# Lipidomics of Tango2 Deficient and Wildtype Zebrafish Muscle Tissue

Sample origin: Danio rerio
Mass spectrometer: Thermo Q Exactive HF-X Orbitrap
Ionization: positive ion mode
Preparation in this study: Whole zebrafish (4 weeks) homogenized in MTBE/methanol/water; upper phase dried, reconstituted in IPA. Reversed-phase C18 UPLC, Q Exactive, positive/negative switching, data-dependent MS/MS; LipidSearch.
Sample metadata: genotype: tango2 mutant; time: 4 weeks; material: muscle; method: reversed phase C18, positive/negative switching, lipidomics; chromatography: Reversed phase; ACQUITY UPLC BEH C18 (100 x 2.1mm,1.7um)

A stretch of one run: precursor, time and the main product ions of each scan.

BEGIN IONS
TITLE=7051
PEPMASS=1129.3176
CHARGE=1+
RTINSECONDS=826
91.0580 39
149.0450 38
167.0556 62
168.0566 7
221.0849 33
222.0858 6
225.0430 71
226.0443 16
227.0229 9
239.0952 92
240.0957 25
268.9799 5
281.0515 16
282.0514 6
285.0103 37
286.0088 13
295.1030 6
299.0621 100
300.0634 33
341.0189 11
342.0193 5
344.9779 18
345.9746 5
355.0702 82
356.0709 37
359.0287 88
360.0305 28
373.0812 5
400.9858 6
415.0345 14
416.0377 7
418.9954 15
419.9945 8
429.0904 23
430.0903 14
704.5425 5
END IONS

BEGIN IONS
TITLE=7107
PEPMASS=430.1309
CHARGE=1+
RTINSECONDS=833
97.0112 100
430.1310 6
END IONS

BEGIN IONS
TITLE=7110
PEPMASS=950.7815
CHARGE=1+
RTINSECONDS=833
74.0607 100
81.0705 4
95.0860 4
100.1125 3
622.4886 4
670.4927 4
END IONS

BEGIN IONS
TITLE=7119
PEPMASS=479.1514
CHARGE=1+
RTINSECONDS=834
97.0112 100
479.1524 9
END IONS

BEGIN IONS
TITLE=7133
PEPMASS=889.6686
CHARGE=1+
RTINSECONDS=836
69.0705 71
70.8868 40
71.0865 50
81.0700 52
83.0863 66
83.9122 52
85.1017 70
95.0857 93
109.1018 94
123.1174 68
184.0736 89
194.9416 49
301.6867 66
389.2233 40
703.8627 100
782.8784 47
889.6809 90
END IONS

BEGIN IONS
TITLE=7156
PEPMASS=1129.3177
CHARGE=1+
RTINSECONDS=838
91.0580 38
95.0862 5
109.1012 5
123.1170 5
149.0451 33
167.0558 54
168.0563 8
221.0854 29
222.0855 8
225.0433 60
226.0434 11
227.0219 6
239.0953 87
240.0963 20
281.0521 17
285.0102 32
286.0115 12
299.0621 100
300.0621 32
341.0165 14
344.9769 16
345.9774 8
355.0705 77
355.1196 6
356.0703 36
359.0287 72
360.0296 30
400.9875 4
401.9828 5
415.0385 16
416.0394 6
418.9961 10
429.0906 14
430.0900 12
489.0544 4
701.8036 5
END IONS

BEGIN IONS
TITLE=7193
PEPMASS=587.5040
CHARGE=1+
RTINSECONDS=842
55.0550 21
57.0707 43
67.0550 52
69.0706 34
71.0862 29
79.0549 24
81.0706 78
83.0862 39
85.1019 16
91.0548 11
93.0704 42
95.0861 90
97.1018 33
105.0703 11
107.0860 30
109.1017 49
111.1174 13
119.0857 11
121.1015 37
123.1171 24
131.0850 7
133.1014 15
135.1171 27
137.1336 10
145.1009 5
147.1164 5
149.1331 15
151.1483 5
159.1174 10
161.1321 9
163.1474 6
173.1318 7
175.1479 5
187.1488 5
261.2199 9
587.4998 100
END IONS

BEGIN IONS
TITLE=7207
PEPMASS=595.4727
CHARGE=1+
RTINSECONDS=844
55.0550 25
57.0706 17
67.0550 81
69.0706 34
79.0549 70
81.0706 98
83.0862 21
91.0548 39
93.0705 100
95.0861 94
97.1016 16
105.0705 38
107.0860 64
109.1017 52
117.0704 14
119.0860 36
121.1016 94
123.1171 17
131.0860 25
133.1015 36
135.1171 58
145.1015 24
147.1172 25
149.1329 32
159.1169 21
161.1326 23
163.1487 8
173.1329 17
175.1483 10
187.1495 8
215.0942 45
243.2109 8
261.2212 26
310.3114 10
311.3148 9
595.4706 87
END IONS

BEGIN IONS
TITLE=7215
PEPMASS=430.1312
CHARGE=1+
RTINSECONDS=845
97.0112 100
430.1316 5
END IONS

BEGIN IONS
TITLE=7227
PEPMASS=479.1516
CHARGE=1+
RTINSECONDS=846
97.0112 100
479.1525 7
END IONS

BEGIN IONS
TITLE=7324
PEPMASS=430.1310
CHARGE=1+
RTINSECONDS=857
97.0112 100
215.0384 4
430.1316 6
END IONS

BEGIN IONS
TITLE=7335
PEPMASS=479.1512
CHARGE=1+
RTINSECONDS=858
97.0112 100
479.1515 7
END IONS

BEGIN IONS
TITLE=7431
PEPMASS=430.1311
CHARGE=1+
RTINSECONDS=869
97.0112 100
430.1313 6
END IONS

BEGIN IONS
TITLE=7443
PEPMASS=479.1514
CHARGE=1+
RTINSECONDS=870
97.0112 100
479.1531 8
END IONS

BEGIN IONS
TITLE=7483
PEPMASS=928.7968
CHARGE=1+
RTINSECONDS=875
74.0607 100
END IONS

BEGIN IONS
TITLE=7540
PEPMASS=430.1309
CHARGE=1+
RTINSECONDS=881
97.0112 100
215.1288 3
430.1312 5
END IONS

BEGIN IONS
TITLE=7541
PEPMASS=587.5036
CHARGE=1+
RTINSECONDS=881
55.0550 24
57.0707 51
60.9329 7
67.0550 59
69.0706 45
71.0862 38
79.0549 26
81.0705 100
83.0861 44
85.1019 25
91.0550 14
93.0705 45
95.0861 98
97.1017 40
105.0705 12
107.0860 32
109.1016 58
111.1174 13
119.0856 10
121.1015 45
123.1171 27
131.0854 11
133.1015 15
135.1169 27
137.1328 14
145.1010 9
147.1167 8
149.1327 16
151.1478 7
161.1327 13
163.1478 8
173.1326 8
175.1480 7
261.2220 21
301.6819 6
587.5014 96
END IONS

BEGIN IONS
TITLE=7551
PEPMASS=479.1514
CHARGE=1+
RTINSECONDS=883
97.0112 100
479.1523 9
END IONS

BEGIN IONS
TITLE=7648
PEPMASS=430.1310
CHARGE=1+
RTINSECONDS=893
97.0113 100
430.1317 6
END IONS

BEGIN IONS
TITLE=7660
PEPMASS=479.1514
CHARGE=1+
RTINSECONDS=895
97.0112 100
479.1521 7
END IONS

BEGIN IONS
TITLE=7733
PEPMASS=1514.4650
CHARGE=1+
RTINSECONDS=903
119.0861 12
135.0808 12
149.0452 28
167.0559 36
168.0567 4
207.0342 3
221.0847 36
222.0854 8
225.0433 83
225.0687 4
226.0435 15
227.0198 8
227.0421 5
239.0954 100
240.0960 22
241.0921 9
251.1435 7
255.1023 4
281.0511 11
285.0109 5
295.1032 12
295.1348 6
296.1048 4
299.0620 54
300.0625 13
301.0602 6
301.6353 6
313.1140 6
329.1913 4
355.0702 6
359.0279 5
369.1246 6
END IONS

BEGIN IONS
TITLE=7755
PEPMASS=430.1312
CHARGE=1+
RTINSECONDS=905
97.0112 100
430.1313 6
END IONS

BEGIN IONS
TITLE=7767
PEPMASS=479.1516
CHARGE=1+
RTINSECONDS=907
97.0112 100
479.1518 8
END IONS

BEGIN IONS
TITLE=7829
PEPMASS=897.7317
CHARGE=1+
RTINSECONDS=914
67.0550 79
69.0706 60
71.0861 53
81.0706 77
83.0858 35
85.1013 38
95.0861 100
97.1016 39
109.1017 72
123.1171 79
135.1173 39
277.1894 35
600.5095 68
702.7310 64
897.7402 50
END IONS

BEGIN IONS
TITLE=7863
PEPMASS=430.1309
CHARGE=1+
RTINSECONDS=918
97.0112 100
430.1322 6
END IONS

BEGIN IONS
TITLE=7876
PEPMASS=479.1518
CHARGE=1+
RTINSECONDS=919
97.0113 100
479.1531 8
END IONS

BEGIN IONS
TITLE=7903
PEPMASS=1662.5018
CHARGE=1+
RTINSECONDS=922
149.0452 29
167.0559 39
168.0560 3
207.0344 3
221.0848 37
222.0854 6
225.0435 87
226.0435 14
227.0207 9
239.0954 100
240.0964 22
241.0928 6
281.0526 9
285.0092 7
295.1032 18
296.1049 4
299.0621 62
300.0629 14
301.0595 7
313.1141 5
355.0698 8
356.0715 3
359.0287 7
369.1219 7
712.0046 4
END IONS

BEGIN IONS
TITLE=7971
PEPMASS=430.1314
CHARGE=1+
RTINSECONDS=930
97.0112 100
430.1317 6
END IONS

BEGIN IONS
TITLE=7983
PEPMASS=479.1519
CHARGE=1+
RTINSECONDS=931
97.0112 100
215.1202 4
479.1517 8
END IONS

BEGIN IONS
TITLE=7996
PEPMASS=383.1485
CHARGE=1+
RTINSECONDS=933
57.0705 1
81.0705 2
95.0859 1
210.0901 1
327.0773 2
343.1358 31
363.1421 14
383.1482 100
END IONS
